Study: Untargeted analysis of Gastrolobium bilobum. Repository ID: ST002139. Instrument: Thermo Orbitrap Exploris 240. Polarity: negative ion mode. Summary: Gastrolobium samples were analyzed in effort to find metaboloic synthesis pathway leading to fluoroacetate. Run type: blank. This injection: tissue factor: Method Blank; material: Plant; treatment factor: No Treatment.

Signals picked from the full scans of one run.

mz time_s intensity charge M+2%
321.167 12 7.5e4 - -
573.273 12 7.3e4 - -
605.210 12 6.3e4 - -
543.242 12 4.6e4 - -
51.143 12 3.5e4 - -
87.020 12 3.5e4 - -
58.031 12 3.3e4 - -
207.078 12 1.4e5 - -
393.197 12 1.0e5 - -
239.056 12 9.3e4 - -
319.151 12 8.5e4 - -
270.073 12 6.9e4 - -
433.256 12 6.3e4 - -
288.182 12 5.3e4 - -
336.116 12 3.7e4 - -
510.114 12 3.6e4 - -
164.072 12 2.9e4 - -
420.235 13 1.9e5 - -
134.895 13 1.7e5 - -
332.022 13 1.6e5 - -
317.172 13 7.1e4 - -
621.347 13 6.8e4 - -
450.327 13 6.7e4 - -
312.124 13 6.4e4 - -
145.062 13 6.2e4 - -
383.019 13 5.8e4 - -
481.313 13 4.8e4 - -
325.129 13 4.1e4 - -
493.277 13 3.6e4 - -
252.075 13 2.8e4 - -
465.319 13 8.0e4 - -
488.243 13 6.8e4 - -
391.201 13 4.9e4 - -
527.104 13 4.6e4 - -
409.253 13 1.8e5 1 -
213.113 13 7.3e4 - -
391.871 13 4.8e4 - -
223.098 13 4.1e4 - -
85.946 13 2.9e4 - -
455.258 13 1.8e5 1 -
